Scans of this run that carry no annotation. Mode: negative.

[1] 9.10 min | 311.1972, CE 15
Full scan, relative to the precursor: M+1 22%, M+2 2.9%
strong (>30%): 99.9255 100.9330 116.9275 149.0977 154.0123 183.0122 225.0176 249.2194 251.2327 265.1502 267.2306 268.2337 270.2448
medium (5-30%): 111.0036 169.1227 170.0014 189.8457 189.8500 247.1647 251.1044 255.2617 267.2665 269.2095 269.2443 275.8739 297.2362 307.2639 311.2005

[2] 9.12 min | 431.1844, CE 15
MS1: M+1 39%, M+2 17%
strong (>30%): 159.8907 160.8985 187.9229 431.1845
medium (5-30%): 143.8996 144.9050 146.9209 161.9005 161.9077 162.9165 163.9130 177.9018 188.9224 201.9381 244.9871 273.0167 413.1698 414.1738 415.1778
weak (<5%): 116.9280 162.9068 178.8999 213.0889 272.0116 299.2517 339.0434 376.9207 414.1848

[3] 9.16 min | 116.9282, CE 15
strong (>30%): 99.9256 100.9259 116.9285
weak (<5%): 100.1218 101.8664

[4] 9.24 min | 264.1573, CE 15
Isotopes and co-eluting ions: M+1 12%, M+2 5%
strong (>30%): 96.9600 264.1564
medium (5-30%): 63.9311 102.9221 117.0343 135.0087 159.8905 160.0011 164.0306 164.0352 165.0415 178.0482 196.8695 216.9901 219.1724 221.1895 223.2101 234.1626 234.9460 244.9979 245.8373
weak (<5%): 116.9958 166.0453 172.1564 198.8610 223.2044 237.0125

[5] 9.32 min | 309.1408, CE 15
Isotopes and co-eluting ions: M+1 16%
strong (>30%): 205.1582
medium (5-30%): 93.0348 206.1610 223.0343
weak (<5%): 224.0408 309.1405

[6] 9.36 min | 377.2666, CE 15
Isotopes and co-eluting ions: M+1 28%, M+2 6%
strong (>30%): 73.8927 99.9261 116.9285 129.0564 165.0061 236.8641 237.2233 238.8321 239.8360 255.0594 273.1466 297.2419 313.2508 313.2733 314.1255 314.2543 323.1387 337.3109 340.1307 358.2413 362.2672
medium (5-30%): 64.0167 109.0287 142.9939 198.8622 293.2450 309.2349 335.1576

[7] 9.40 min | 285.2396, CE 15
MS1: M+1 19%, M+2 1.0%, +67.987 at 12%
strong (>30%): 100.9349 116.9274 199.8493 213.1846 239.2357 240.2397 285.2391
medium (5-30%): 117.9287 118.0126 136.9133 157.0662 166.9760 167.9510 184.1794 185.0071 197.1887 199.8557 204.9881 205.1594 205.8748 227.0101 227.1967 237.2161 238.2211 239.2000 243.1729 267.2262 269.0826

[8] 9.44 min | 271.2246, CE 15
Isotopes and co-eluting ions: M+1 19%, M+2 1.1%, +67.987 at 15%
strong (>30%): 99.9265 116.9282 225.2179 225.2228 271.2248
medium (5-30%): 99.9230 115.9224 117.9278 118.9858 122.0585 150.1178 180.1109 183.8859 192.8706 199.8510 206.8247 228.2258 231.1745 255.1356

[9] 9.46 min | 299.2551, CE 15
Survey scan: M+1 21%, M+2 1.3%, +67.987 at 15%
strong (>30%): 299.2558
medium (5-30%): 69.0277 99.9267 100.0427 100.9348 111.0790 115.9220 184.0145 197.0270 197.1894 197.1937 199.8485 227.2016 240.8326 241.2166 253.2522 255.1353 256.2351 257.2099 270.6972 271.1672 273.0455 280.2311
weak (<5%): 199.0225 203.7852 213.1270 229.1579 241.3049

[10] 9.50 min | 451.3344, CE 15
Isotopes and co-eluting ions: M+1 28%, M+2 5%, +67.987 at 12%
strong (>30%): 99.9243 116.9282 391.2287 409.2420
medium (5-30%): 100.9328 112.9855 178.0478 184.9523 206.8984 208.0481 226.9893 227.1996 234.0707 251.1633 281.2453 293.7628 299.2569 300.8105 302.8043 334.0409 335.2817 345.1850 354.7326 373.2131 384.2787 407.1815 416.1823 435.1545

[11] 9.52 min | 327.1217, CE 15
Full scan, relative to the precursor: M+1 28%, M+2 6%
strong (>30%): 100.9325 116.9276 283.2232 299.2566 300.2571
medium (5-30%): 67.9065 69.0334 85.0299 99.9251 171.1367 183.0421 183.8532 216.9843 222.1781 239.2352 239.2406 253.0560 254.2442 255.2491 263.2372 265.2486 266.2551 281.8604 283.2048 287.0502 295.2411 299.7990 313.2532

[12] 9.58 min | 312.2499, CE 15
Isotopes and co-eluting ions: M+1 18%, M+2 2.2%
strong (>30%): 100.9330
medium (5-30%): 87.0471 99.9621 116.9268 122.0030 189.8510 195.0515 197.8567 199.8470 199.8525 200.8535 201.8543 213.1912 232.9817 237.1424 239.8477 241.2178 251.2347 253.2107 253.2487 267.2295 267.2642 267.2694 269.2295 269.2390 269.2476 271.2217 306.3025

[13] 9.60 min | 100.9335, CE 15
strong (>30%): 80.0781 83.9324 88.9763 100.9348

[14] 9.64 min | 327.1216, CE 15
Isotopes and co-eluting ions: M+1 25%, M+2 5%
strong (>30%): 116.9280 327.1213
medium (5-30%): 99.9255 100.9333 117.9280 197.1892 265.1233 283.1329 284.1346 299.2547 300.2582
weak (<5%): 84.9390 100.9258 118.9268 266.1266 309.1123

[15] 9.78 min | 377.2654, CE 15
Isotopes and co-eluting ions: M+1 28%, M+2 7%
strong (>30%): 116.9283 238.8334
medium (5-30%): 86.9461 99.9273 100.9341 114.9335 119.0145 126.9468 146.1614 179.1030 183.0247 192.9872 251.0865 251.2333 264.0609 280.2742 291.0442 295.2437 297.2393 305.2492 317.1526 318.1807 320.1293 328.9696 331.2634 335.1657 337.3063 343.1328

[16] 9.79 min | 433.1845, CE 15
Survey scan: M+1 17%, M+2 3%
strong (>30%): 160.8993 433.1851
medium (5-30%): 100.9267 143.8978 144.8967 144.9046 145.8938 145.9041 146.9027 159.8920 160.8919 161.8905 161.8992 161.9077 162.8959 162.9013 162.9158 163.9130 178.9031 187.9242 188.9229 189.9205 244.9860 349.2738 396.1663 414.1784 415.1653
weak (<5%): 221.8048

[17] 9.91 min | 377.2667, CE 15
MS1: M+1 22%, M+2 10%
strong (>30%): 116.9273 200.8582 238.8332 299.2572
medium (5-30%): 83.9302 98.9384 100.9219 100.9333 115.9233 138.9107 205.1591 221.1857 235.0942 239.8335 249.0098 253.9784 256.0200 275.2355 309.3246 311.2507 311.2585 312.2581 312.2667 313.2481 335.1896 343.1355 361.1443 363.1710

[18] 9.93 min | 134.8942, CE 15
strong (>30%): 134.8934
medium (5-30%): 100.9261

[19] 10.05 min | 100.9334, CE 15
strong (>30%): 83.9313 100.9346
medium (5-30%): 100.9308

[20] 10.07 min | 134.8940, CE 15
strong (>30%): 99.9271 101.9229 134.8942
medium (5-30%): 100.9287

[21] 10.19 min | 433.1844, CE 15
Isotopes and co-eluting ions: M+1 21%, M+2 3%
strong (>30%): 433.1847
medium (5-30%): 143.8954 144.8970 144.9056 145.9035 146.9000 146.9046 146.9215 159.8905 160.8934 160.8982 161.8893 161.9012 162.8969 162.9051 162.9137 163.9075 163.9164 177.9006 178.9010 187.9229 188.9228 202.9388 207.9311 396.1652 414.1791 415.1737
weak (<5%): 161.8954

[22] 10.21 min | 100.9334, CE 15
strong (>30%): 100.9348
medium (5-30%): 69.9166 83.9309

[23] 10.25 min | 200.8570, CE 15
strong (>30%): 99.9258 200.8574
medium (5-30%): 99.9763 100.9196 100.9243 104.9081

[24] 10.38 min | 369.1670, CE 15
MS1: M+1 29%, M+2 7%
strong (>30%): 369.1678
medium (5-30%): 100.9333 116.9300 134.8944 145.0506 181.8652 182.9519 236.8363 236.8445 237.0752 289.9042 294.0930 303.1290 305.8399 325.1797 330.9822 342.0483 347.3469
weak (<5%): 100.9371

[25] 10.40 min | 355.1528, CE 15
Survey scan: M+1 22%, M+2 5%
strong (>30%): 116.9293 206.8925 311.1615 355.1527
medium (5-30%): 99.9248 100.9316 114.9339 138.9076 146.9473 160.8917 199.0042 199.8498 206.8983 218.8649 221.0016 225.2169 238.8376 277.1544 289.2232

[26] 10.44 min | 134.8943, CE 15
strong (>30%): 99.9249 132.8578 134.8953

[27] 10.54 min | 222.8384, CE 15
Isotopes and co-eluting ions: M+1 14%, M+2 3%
strong (>30%): 116.9257 199.8460 200.8497 222.8385
medium (5-30%): 102.9300 185.0824

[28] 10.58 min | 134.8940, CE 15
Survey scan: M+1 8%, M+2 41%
strong (>30%): 98.9398 99.9240 108.9396 134.8937

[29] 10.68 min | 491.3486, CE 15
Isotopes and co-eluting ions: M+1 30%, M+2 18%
strong (>30%): 116.9277 134.8954 138.9085 206.8937 208.8996 221.8728 238.8330 238.8385 299.1936 325.1285 411.0269 438.9074
medium (5-30%): 102.9561 146.9229 152.0793 166.9870 174.8832 177.0347 211.0107 237.1224 240.9838 241.0350 242.9785 297.7858 313.2487 328.9291 391.9987 448.2448

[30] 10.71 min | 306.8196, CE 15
strong (>30%): 199.1687 238.8352
medium (5-30%): 99.9247 102.9297 115.9209 197.0260 200.1724 209.0274 237.0564 250.3120 251.0723 265.0815 267.9830
weak (<5%): 149.0981 173.9963 197.8543 224.0522 239.0249 241.9897

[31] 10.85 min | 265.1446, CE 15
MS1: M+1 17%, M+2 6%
strong (>30%): 96.9600 234.8603 265.1430
medium (5-30%): 79.9565 80.9127 95.9509 97.0636 98.9566 136.8764 140.0093 146.0211 164.0342 165.0370 166.0428 168.0132 196.0350 236.0697
weak (<5%): 164.0384

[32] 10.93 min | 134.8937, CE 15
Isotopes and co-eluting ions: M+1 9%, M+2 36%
strong (>30%): 112.3327 134.8907 134.8961
medium (5-30%): 99.9250

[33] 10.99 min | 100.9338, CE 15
strong (>30%): 100.9338
medium (5-30%): 99.9260

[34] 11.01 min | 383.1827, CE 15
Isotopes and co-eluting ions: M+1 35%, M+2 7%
strong (>30%): 383.1830
medium (5-30%): 84.9387 112.9831 116.9283 117.9276 120.8504 156.1423 183.0125 218.0803 230.0429 245.1463 283.0776 284.0876 288.7437 289.2458 305.7180 311.1505 313.0701 313.0832 313.8209 324.1233 325.1247 326.8258 337.1218 338.1382 340.1480 355.1249 369.1398

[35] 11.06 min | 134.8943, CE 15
strong (>30%): 92.0258 134.8948
medium (5-30%): 99.9253 100.9246 120.8968

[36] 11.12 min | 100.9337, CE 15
strong (>30%): 54.9764 83.9284 87.9674

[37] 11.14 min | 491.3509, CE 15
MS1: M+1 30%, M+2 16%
strong (>30%): 100.9318 104.9540 134.8928 196.9870 238.8339 265.1443 265.1583 298.1572 313.2495 386.9962 394.2831
medium (5-30%): 138.9089 200.8518 207.0371 215.0066 222.8678 256.9004 267.1427 274.8837 297.1446 314.2610 323.1015 325.7870 335.2010 339.1922 385.2584 394.0248 407.2407

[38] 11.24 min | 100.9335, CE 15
strong (>30%): 85.9285 100.9342
medium (5-30%): 84.9300

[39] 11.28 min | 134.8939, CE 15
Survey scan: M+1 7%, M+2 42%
strong (>30%): 134.8955
medium (5-30%): 50.0449 54.0029 99.9234

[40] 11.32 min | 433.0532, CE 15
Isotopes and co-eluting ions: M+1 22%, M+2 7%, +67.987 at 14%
strong (>30%): 100.9334 265.1452
medium (5-30%): 183.0076 297.1489 389.0676
weak (<5%): 96.9607 99.9262 102.9326 112.9860 116.9277 154.0508 160.9012 199.8486 254.2151 266.1378 266.1472 267.1467 298.1553 307.1505 311.9978 312.2352 333.1242 334.9980 351.0017 378.1254 390.0688

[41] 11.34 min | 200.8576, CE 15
strong (>30%): 99.9255
medium (5-30%): 100.1140 100.9237 100.9335 200.8592

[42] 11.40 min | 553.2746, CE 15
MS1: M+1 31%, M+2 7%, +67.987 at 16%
strong (>30%): 265.1455
medium (5-30%): 266.1484 553.2732
weak (<5%): 96.9599 267.1427 333.1322

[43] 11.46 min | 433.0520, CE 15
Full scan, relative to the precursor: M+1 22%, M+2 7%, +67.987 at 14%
strong (>30%): 100.9331 265.1435
medium (5-30%): 96.9601 101.9338 107.0788 266.1473 297.1436 297.1503 299.2498
weak (<5%): 86.1126 98.9356 102.9301 179.8789 183.0109 206.8952 259.2090 267.1378 268.9784 279.1592 298.7843 346.1059 351.7447 374.9841 376.2943 389.0625 390.0546 392.6584 395.0237

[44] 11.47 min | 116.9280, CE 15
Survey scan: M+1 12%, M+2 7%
strong (>30%): 99.9245
medium (5-30%): 116.9294

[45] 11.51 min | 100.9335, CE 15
strong (>30%): 83.9303 100.9345
medium (5-30%): 100.9308

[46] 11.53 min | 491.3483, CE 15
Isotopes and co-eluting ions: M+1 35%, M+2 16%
strong (>30%): 100.9341 104.9539 134.8910 173.1150 184.0153 201.8478 212.9072 213.0239 224.8699 238.8316 242.9907 265.1418 274.8908 297.1447 297.1494 298.1489 339.3986 340.2022 371.0409 416.0022 447.0754 451.0413 454.0588 457.9059 473.9851
medium (5-30%): 206.8968 339.1730 356.1946

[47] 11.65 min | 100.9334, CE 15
strong (>30%): 83.9308 100.9349

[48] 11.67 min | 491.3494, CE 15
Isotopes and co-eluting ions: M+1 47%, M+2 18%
strong (>30%): 265.1442 283.1054
medium (5-30%): 100.9327 101.9332 111.0813 115.9206 116.9272 138.9064 170.0048 174.0370 213.0392 235.9926 256.8031 267.1397 279.1216 297.1478 309.0443 311.0020 325.9522 331.2661 338.9374 339.7574 340.7596 359.0945 392.9716 423.0956

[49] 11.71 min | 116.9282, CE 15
strong (>30%): 96.9578 99.9253
medium (5-30%): 101.9282 116.9292

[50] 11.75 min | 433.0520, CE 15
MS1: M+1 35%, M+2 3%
strong (>30%): 100.9338 265.1469 297.1472
medium (5-30%): 61.9884 76.9703 92.9258 99.9251 101.0893 102.9303 116.9291 134.8929 144.9212 180.0259 183.0112 195.0426 217.9509 238.8369 265.1562 267.1447 277.1777 290.9807 298.1546 300.1683 306.0581 336.9835 365.0556 367.2311 390.2933

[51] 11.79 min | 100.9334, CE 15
strong (>30%): 100.9337
medium (5-30%): 72.0910 83.9285 84.9349

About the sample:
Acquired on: Waters SYNAPT G2-S
